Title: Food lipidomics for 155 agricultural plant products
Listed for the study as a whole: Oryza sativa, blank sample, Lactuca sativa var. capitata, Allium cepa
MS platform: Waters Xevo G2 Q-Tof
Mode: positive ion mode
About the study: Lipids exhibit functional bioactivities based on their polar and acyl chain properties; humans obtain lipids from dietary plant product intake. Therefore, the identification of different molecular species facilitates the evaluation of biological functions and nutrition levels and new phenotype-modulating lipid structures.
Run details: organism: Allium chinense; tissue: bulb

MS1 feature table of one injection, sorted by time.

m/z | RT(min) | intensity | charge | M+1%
116.107 | 6.49 | 3.4e2 | - | -
251.187 | 6.49 | 3.1e2 | - | -
207.159 | 6.49 | 5.5e2 | - | -
856.681 | 6.49 | 4.5e2 | - | -
871.690 | 6.50 | 9.8e2 | 1 | 37
169.135 | 6.50 | 8.2e2 | - | -
714.513 | 6.50 | 9.0e2 | - | -
427.377 | 6.50 | 8.6e2 | - | -
759.563 | 6.50 | 2.9e2 | - | -
719.459 | 6.50 | 4.1e2 | - | -
139.125 | 6.51 | 3.4e2 | - | -
760.561 | 6.51 | 5.1e2 | - | -
714.525 | 6.51 | 3.8e2 | - | -
198.157 | 6.51 | 3.1e2 | - | -
190.965 | 6.51 | 3.0e2 | - | -
858.677 | 6.52 | 5.1e2 | - | -
784.587 | 6.52 | 4.9e2 | - | -
188.958 | 6.52 | 8.0e2 | - | -
718.538 | 6.52 | 4.8e2 | - | -
338.339 | 6.53 | 8.9e2 | - | -
724.670 | 6.53 | 3.2e2 | - | -
128.107 | 6.53 | 3.0e2 | - | -
782.589 | 6.53 | 4.3e2 | - | -
125.108 | 6.53 | 4.1e2 | - | -
785.579 | 6.53 | 3.4e2 | - | -
151.124 | 6.53 | 2.8e2 | - | -
873.571 | 6.54 | 6.4e2 | - | -
251.184 | 6.54 | 4.9e2 | - | -
581.590 | 6.54 | 3.3e2 | - | -
169.124 | 6.54 | 7.8e2 | - | -
632.557 | 6.54 | 6.0e2 | - | -
783.571 | 6.54 | 4.3e2 | - | -
575.510 | 6.54 | 2.9e2 | - | -
716.494 | 6.54 | 2.9e2 | - | -
149.928 | 6.54 | 7.2e2 | - | -
714.493 | 6.54 | 6.1e2 | - | -
279.160 | 6.54 | 5.9e2 | - | -
207.160 | 6.54 | 3.7e2 | - | -
167.033 | 6.54 | 3.7e2 | - | -
652.667 | 6.54 | 2.9e2 | - | -
371.315 | 6.55 | 8.5e2 | - | -
857.681 | 6.55 | 6.9e2 | - | -
719.531 | 6.55 | 3.0e2 | - | -
872.570 | 6.55 | 8.0e2 | - | -
149.935 | 6.55 | 5.0e2 | - | -
694.632 | 6.56 | 6.8e2 | - | -
690.506 | 6.56 | 6.7e2 | - | -
190.955 | 6.56 | 6.2e2 | - | -
716.523 | 6.56 | 6.9e2 | - | -
695.611 | 6.56 | 4.6e2 | - | -
392.279 | 6.57 | 5.8e2 | - | -
904.776 | 6.57 | 3.5e2 | 1 | 51
419.313 | 6.57 | 2.9e2 | - | -
279.156 | 6.57 | 4.6e2 | - | -
783.585 | 6.57 | 3.7e2 | - | -
139.047 | 6.57 | 3.7e2 | - | -
775.289 | 6.57 | 3.3e2 | - | -
199.176 | 6.57 | 3.2e2 | - | -
125.112 | 6.57 | 3.0e2 | - | -
782.579 | 6.57 | 3.8e2 | - | -
392.286 | 6.58 | 6.9e2 | - | -
547.501 | 6.58 | 3.4e2 | - | -
695.467 | 6.58 | 3.2e2 | - | -
118.088 | 6.58 | 2.9e2 | - | -
759.602 | 6.58 | 2.9e2 | - | -
871.600 | 6.58 | 7.3e2 | - | -
856.691 | 6.58 | 5.3e2 | - | -
910.751 | 6.58 | 4.9e2 | - | -
183.144 | 6.58 | 3.7e2 | - | -
207.164 | 6.58 | 3.2e2 | - | -
860.743 | 6.59 | 4.8e2 | - | -
301.223 | 6.59 | 3.7e2 | - | -
279.097 | 6.59 | 3.5e2 | - | -
690.496 | 6.60 | 9.5e2 | - | -
783.563 | 6.60 | 4.9e2 | - | -
759.566 | 6.60 | 3.1e2 | - | -
111.093 | 6.61 | 7.2e2 | - | -
427.380 | 6.61 | 7.1e2 | - | -
449.346 | 6.61 | 7.1e2 | - | -
691.523 | 6.61 | 4.3e2 | - | -
301.219 | 6.61 | 4.6e2 | - | -
786.598 | 6.61 | 3.4e2 | - | -
755.742 | 6.61 | 3.3e2 | - | -
870.698 | 6.62 | 7.3e2 | - | -
692.534 | 6.62 | 7.2e2 | - | -
125.108 | 6.62 | 4.7e2 | - | -
690.504 | 6.62 | 9.0e2 | - | -
171.145 | 6.62 | 5.6e2 | - | -
156.139 | 6.63 | 3.8e2 | - | -
872.591 | 6.63 | 7.6e2 | - | -
865.681 | 6.63 | 5.8e2 | - | -
754.733 | 6.63 | 5.6e2 | - | -
872.708 | 6.63 | 3.6e2 | - | -
716.536 | 6.63 | 3.5e2 | - | -
111.090 | 6.63 | 7.6e2 | - | -
392.281 | 6.63 | 4.6e2 | - | -
718.655 | 6.63 | 3.3e2 | - | -
698.694 | 6.64 | 4.2e2 | - | -
199.171 | 6.64 | 3.3e2 | - | -
151.124 | 6.64 | 2.9e2 | - | -
183.148 | 6.64 | 5.9e2 | - | -
784.586 | 6.64 | 3.8e2 | - | -
870.673 | 6.65 | 4.7e2 | - | -
690.529 | 6.65 | 4.7e2 | - | -
114.090 | 6.65 | 3.6e2 | - | -
866.696 | 6.66 | 5.4e2 | - | -
190.957 | 6.66 | 9.9e2 | - | -
758.567 | 6.66 | 8.5e2 | - | -
149.021 | 6.66 | 7.0e2 | - | -
692.520 | 6.66 | 3.3e2 | - | -
758.582 | 6.67 | 7.2e2 | - | -
888.768 | 6.67 | 5.6e2 | - | -
171.148 | 6.67 | 6.7e2 | - | -
866.679 | 6.67 | 6.0e2 | - | -
782.540 | 6.67 | 3.9e2 | - | -
392.290 | 6.68 | 6.4e2 | - | -
718.535 | 6.68 | 3.9e2 | - | -
427.378 | 6.68 | 5.9e2 | - | -
715.508 | 6.69 | 2.9e2 | - | -
872.575 | 6.69 | 9.0e2 | - | -
195.123 | 6.69 | 6.1e2 | - | -
784.605 | 6.69 | 4.5e2 | - | -
760.568 | 6.69 | 4.3e2 | - | -
929.630 | 6.69 | 4.3e2 | - | -
714.514 | 6.70 | 6.9e2 | - | -
871.704 | 6.71 | 7.1e2 | - | -
886.757 | 6.71 | 6.6e2 | - | -
207.159 | 6.71 | 3.3e2 | - | -
695.464 | 6.71 | 3.2e2 | - | -
155.115 | 6.71 | 2.9e2 | - | -
129.106 | 6.72 | 4.6e2 | - | -
142.123 | 6.72 | 3.6e2 | - | -
716.521 | 6.72 | 5.2e2 | - | -
690.490 | 6.73 | 7.2e2 | - | -
167.031 | 6.73 | 6.0e2 | - | -
692.505 | 6.73 | 3.7e2 | - | -
782.570 | 6.73 | 9.2e2 | - | -
111.089 | 6.73 | 8.0e2 | - | -
169.135 | 6.73 | 7.8e2 | - | -
147.926 | 6.73 | 3.4e2 | - | -
691.503 | 6.73 | 3.3e2 | - | -
872.608 | 6.74 | 3.8e2 | - | -
156.139 | 6.74 | 3.5e2 | - | -
279.157 | 6.75 | 5.6e2 | - | -
760.584 | 6.75 | 3.9e2 | - | -
183.152 | 6.75 | 3.6e2 | - | -
125.108 | 6.75 | 3.3e2 | - | -
695.459 | 6.75 | 4.1e2 | - | -
872.706 | 6.75 | 3.8e2 | - | -
301.215 | 6.76 | 4.0e2 | - | -
128.106 | 6.76 | 4.8e2 | - | -
719.462 | 6.76 | 4.0e2 | - | -
171.149 | 6.77 | 7.2e2 | - | -
697.469 | 6.77 | 3.0e2 | - | -
338.338 | 6.77 | 5.4e2 | - | -
137.108 | 6.77 | 4.2e2 | - | -
870.664 | 6.78 | 5.7e2 | - | -
692.522 | 6.79 | 4.5e2 | - | -
199.169 | 6.79 | 4.1e2 | - | -
207.154 | 6.79 | 4.3e2 | - | -
125.109 | 6.79 | 3.0e2 | - | -
171.152 | 6.80 | 5.2e2 | - | -
784.562 | 6.80 | 7.4e2 | - | -
114.092 | 6.80 | 6.1e2 | - | -
147.931 | 6.80 | 9.9e2 | - | -
782.555 | 6.80 | 5.6e2 | - | -
740.709 | 6.80 | 4.6e2 | 1 | 55
427.377 | 6.80 | 4.6e2 | - | -
691.497 | 6.80 | 3.2e2 | - | -
169.133 | 6.81 | 9.1e2 | - | -
392.290 | 6.81 | 5.5e2 | - | -
872.584 | 6.82 | 5.0e2 | - | -
758.568 | 6.82 | 7.1e2 | - | -
338.344 | 6.82 | 4.6e2 | - | -
716.675 | 6.83 | 6.1e2 | - | -
151.126 | 6.83 | 2.9e2 | - | -
695.463 | 6.83 | 2.9e2 | - | -
413.272 | 6.83 | 3.5e2 | - | -
692.510 | 6.83 | 3.0e2 | - | -
171.149 | 6.84 | 7.1e2 | - | -
128.108 | 6.84 | 5.4e2 | - | -
301.217 | 6.84 | 4.5e2 | - | -
195.126 | 6.84 | 4.5e2 | - | -
409.378 | 6.84 | 3.2e2 | - | -
147.933 | 6.84 | 8.9e2 | - | -
697.477 | 6.84 | 4.7e2 | - | -
949.309 | 6.85 | 5.5e2 | - | -
371.313 | 6.85 | 3.4e2 | - | -
158.152 | 6.85 | 3.0e2 | - | -
947.275 | 6.85 | 7.7e2 | - | -
912.763 | 6.85 | 4.7e2 | - | -
118.086 | 6.85 | 4.6e2 | - | -
692.524 | 6.85 | 4.0e2 | - | -
171.133 | 6.86 | 6.3e2 | - | -
949.255 | 6.86 | 4.9e2 | - | -
911.756 | 6.86 | 3.3e2 | - | -
947.293 | 6.86 | 9.5e2 | - | -
872.597 | 6.86 | 6.2e2 | - | -
758.555 | 6.86 | 4.4e2 | - | -
129.102 | 6.86 | 4.3e2 | - | -
241.201 | 6.86 | 3.8e2 | - | -
950.289 | 6.87 | 4.4e2 | - | -
219.176 | 6.87 | 3.7e2 | - | -
167.033 | 6.87 | 3.5e2 | - | -
791.528 | 6.87 | 2.9e2 | - | -
782.571 | 6.87 | 8.1e2 | - | -
716.656 | 6.87 | 4.4e2 | - | -
726.668 | 6.87 | 3.6e2 | - | -
727.659 | 6.87 | 3.4e2 | - | -
199.169 | 6.87 | 2.9e2 | - | -
948.301 | 6.87 | 6.2e2 | - | -
695.446 | 6.88 | 5.2e2 | - | -
911.248 | 6.88 | 7.8e2 | 1 | 62
155.117 | 6.88 | 6.8e2 | - | -
871.576 | 6.89 | 9.8e2 | - | -
199.164 | 6.89 | 3.4e2 | - | -
188.955 | 6.89 | 7.3e2 | - | -
949.280 | 6.90 | 5.0e2 | - | -
627.532 | 6.90 | 3.3e2 | - | -
759.558 | 6.90 | 6.0e2 | - | -
169.132 | 6.90 | 5.8e2 | - | -
338.340 | 6.90 | 3.2e2 | - | -
139.122 | 6.90 | 3.0e2 | - | -
111.093 | 6.91 | 7.7e2 | - | -
285.217 | 6.91 | 4.4e2 | - | -
190.957 | 6.91 | 9.4e2 | - | -
169.137 | 6.91 | 8.4e2 | - | -
171.145 | 6.91 | 7.0e2 | - | -
102.090 | 6.91 | 6.7e2 | - | -
870.702 | 6.91 | 4.3e2 | - | -
251.185 | 6.92 | 4.9e2 | - | -
1450.959 | 6.92 | 3.4e2 | - | -
758.569 | 6.92 | 6.2e2 | - | -
782.551 | 6.92 | 5.9e2 | - | -
207.157 | 6.93 | 5.5e2 | - | -
392.292 | 6.94 | 4.4e2 | - | -
167.030 | 6.94 | 4.0e2 | - | -
125.107 | 6.94 | 3.6e2 | - | -
301.219 | 6.94 | 6.6e2 | - | -
782.589 | 6.94 | 6.2e2 | - | -
427.381 | 6.94 | 5.4e2 | - | -
1471.981 | 6.94 | 5.0e2 | - | -
1450.977 | 6.94 | 3.2e2 | - | -
151.124 | 6.95 | 3.3e2 | - | -
128.105 | 6.95 | 7.5e2 | - | -
758.557 | 6.96 | 5.2e2 | 1 | 38
716.537 | 6.96 | 5.0e2 | - | -
715.512 | 6.96 | 3.7e2 | - | -
954.794 | 6.97 | 3.0e2 | - | -
1472.976 | 6.97 | 9.3e2 | 1 | 23
1450.004 | 6.97 | 6.9e2 | 1 | 90
156.115 | 6.97 | 6.0e2 | - | -
279.168 | 6.97 | 4.3e2 | - | -
149.928 | 6.98 | 9.9e2 | - | -
913.775 | 6.98 | 6.2e2 | - | -
171.150 | 6.98 | 5.3e2 | - | -
151.120 | 6.98 | 4.1e2 | - | -
912.756 | 6.99 | 7.3e2 | - | -
1449.971 | 6.99 | 5.2e2 | - | -
1473.970 | 6.99 | 3.8e2 | - | -
279.160 | 6.99 | 3.6e2 | - | -
912.773 | 6.99 | 9.1e2 | - | -
848.277 | 6.99 | 7.5e2 | - | -
169.134 | 6.99 | 7.4e2 | - | -
237.183 | 6.99 | 4.6e2 | - | -
207.163 | 6.99 | 4.1e2 | - | -
714.509 | 7.00 | 7.4e2 | - | -
392.285 | 7.00 | 6.4e2 | - | -
183.152 | 7.00 | 5.0e2 | - | -
285.223 | 7.00 | 4.7e2 | - | -
724.724 | 7.00 | 3.8e2 | - | -
872.560 | 7.00 | 4.7e2 | - | -
690.513 | 7.01 | 6.6e2 | - | -
219.179 | 7.01 | 6.3e2 | - | -
114.091 | 7.01 | 5.0e2 | - | -
139.123 | 7.01 | 3.0e2 | - | -
207.154 | 7.01 | 5.1e2 | - | -
718.548 | 7.01 | 5.1e2 | - | -
849.294 | 7.01 | 3.9e2 | 1 | 66
301.214 | 7.02 | 5.9e2 | - | -
151.094 | 7.02 | 5.4e2 | - | -
758.580 | 7.02 | 5.9e2 | - | -
1450.984 | 7.02 | 5.0e2 | - | -
784.565 | 7.02 | 4.5e2 | - | -
155.122 | 7.02 | 4.0e2 | - | -
167.040 | 7.02 | 3.3e2 | - | -
782.565 | 7.03 | 5.5e2 | - | -
171.136 | 7.03 | 4.8e2 | - | -
128.106 | 7.03 | 3.9e2 | - | -
723.670 | 7.03 | 8.8e2 | - | -
1471.979 | 7.03 | 4.4e2 | - | -
724.712 | 7.04 | 4.5e2 | - | -
760.577 | 7.05 | 4.7e2 | - | -
167.035 | 7.05 | 4.0e2 | - | -
690.526 | 7.05 | 3.8e2 | - | -
427.379 | 7.05 | 6.9e2 | - | -
207.159 | 7.05 | 3.3e2 | - | -
183.147 | 7.05 | 3.1e2 | - | -
190.965 | 7.06 | 4.1e2 | - | -
759.578 | 7.06 | 3.4e2 | - | -
617.565 | 7.06 | 3.1e2 | - | -
871.572 | 7.06 | 8.6e2 | 1 | 69
155.118 | 7.06 | 3.5e2 | - | -
338.342 | 7.06 | 3.2e2 | - | -
782.577 | 7.07 | 4.9e2 | - | -
139.123 | 7.07 | 4.4e2 | - | -
241.194 | 7.07 | 3.0e2 | - | -
872.596 | 7.07 | 4.4e2 | - | -
1468.970 | 7.07 | 4.3e2 | - | -
129.103 | 7.08 | 4.2e2 | - | -
199.174 | 7.08 | 3.2e2 | - | -
1472.983 | 7.08 | 3.8e2 | - | -
723.688 | 7.09 | 5.4e2 | - | -
904.535 | 7.09 | 4.9e2 | - | -
716.545 | 7.09 | 3.6e2 | - | -
760.585 | 7.09 | 3.2e2 | - | -
111.097 | 7.09 | 6.2e2 | - | -
279.162 | 7.09 | 4.6e2 | - | -
903.533 | 7.09 | 4.6e2 | - | -
697.488 | 7.09 | 3.0e2 | - | -
855.682 | 7.10 | 4.3e2 | - | -
190.959 | 7.10 | 9.3e2 | - | -
199.178 | 7.10 | 3.9e2 | - | -
427.374 | 7.10 | 4.5e2 | - | -
301.221 | 7.10 | 4.1e2 | - | -
716.528 | 7.10 | 4.1e2 | - | -
125.107 | 7.10 | 4.0e2 | - | -
913.768 | 7.11 | 7.3e2 | - | -
912.793 | 7.11 | 4.4e2 | - | -
128.108 | 7.11 | 4.3e2 | - | -
712.656 | 7.11 | 3.7e2 | - | -
691.496 | 7.11 | 3.0e2 | - | -
170.133 | 7.11 | 8.3e2 | - | -
796.625 | 7.11 | 7.9e2 | - | -
817.619 | 7.11 | 5.2e2 | - | -
129.100 | 7.11 | 5.0e2 | - | -
149.026 | 7.12 | 8.6e2 | - | -
796.637 | 7.12 | 8.0e2 | - | -
840.681 | 7.12 | 7.8e2 | 1 | 42
888.757 | 7.12 | 4.0e2 | - | -
167.034 | 7.12 | 4.0e2 | - | -
118.088 | 7.13 | 5.2e2 | - | -
183.146 | 7.13 | 3.3e2 | - | -
870.671 | 7.13 | 3.1e2 | - | -
197.083 | 7.13 | 6.7e2 | - | -
902.540 | 7.13 | 5.4e2 | - | -
904.513 | 7.13 | 4.7e2 | - | -
714.512 | 7.13 | 8.3e2 | 1 | 55
188.959 | 7.13 | 8.1e2 | - | -
782.581 | 7.13 | 6.4e2 | 1 | 44
928.738 | 7.13 | 3.8e2 | - | -
697.471 | 7.13 | 3.4e2 | - | -
883.721 | 7.14 | 6.1e2 | - | -
796.611 | 7.14 | 5.1e2 | - | -
1467.987 | 7.14 | 5.0e2 | - | -
151.125 | 7.14 | 3.5e2 | - | -
888.770 | 7.14 | 3.1e2 | - | -
190.957 | 7.14 | 8.0e2 | - | -
901.525 | 7.14 | 7.3e2 | 1 | 73
1467.008 | 7.15 | 5.3e2 | - | -
914.762 | 7.15 | 6.1e2 | - | -
882.703 | 7.15 | 5.6e2 | - | -
901.549 | 7.15 | 4.0e2 | - | -
738.660 | 7.15 | 3.3e2 | - | -
890.718 | 7.16 | 4.6e2 | - | -
840.704 | 7.16 | 3.9e2 | - | -
817.600 | 7.16 | 3.3e2 | - | -
857.555 | 7.16 | 3.1e2 | - | -
279.156 | 7.16 | 3.2e2 | - | -
854.696 | 7.17 | 9.0e2 | - | -
128.108 | 7.17 | 3.8e2 | - | -
758.575 | 7.18 | 6.7e2 | - | -
716.522 | 7.18 | 5.4e2 | - | -
183.148 | 7.18 | 5.4e2 | - | -
695.475 | 7.18 | 5.2e2 | - | -
171.148 | 7.19 | 4.6e2 | - | -
714.506 | 7.19 | 8.0e2 | - | -
199.171 | 7.19 | 6.6e2 | - | -
1468.993 | 7.19 | 4.8e2 | - | -
784.577 | 7.19 | 4.7e2 | - | -
840.737 | 7.19 | 3.7e2 | - | -
147.925 | 7.20 | 5.6e2 | - | -
155.121 | 7.20 | 3.7e2 | - | -
812.642 | 7.20 | 3.3e2 | - | -
338.342 | 7.20 | 5.0e2 | - | -
726.652 | 7.20 | 4.0e2 | - | -
128.105 | 7.20 | 2.9e2 | - | -
125.106 | 7.21 | 5.2e2 | - | -
872.580 | 7.21 | 4.2e2 | - | -
129.100 | 7.21 | 3.7e2 | - | -
129.104 | 7.22 | 5.3e2 | - | -
575.495 | 7.22 | 4.8e2 | - | -
301.210 | 7.23 | 3.1e2 | - | -
1469.969 | 7.23 | 3.8e2 | - | -
209.080 | 7.23 | 3.5e2 | - | -
1467.039 | 7.24 | 8.5e2 | - | -
519.293 | 7.24 | 2.9e2 | - | -
392.285 | 7.24 | 5.7e2 | - | -
142.123 | 7.24 | 3.3e2 | - | -
691.507 | 7.24 | 3.2e2 | - | -
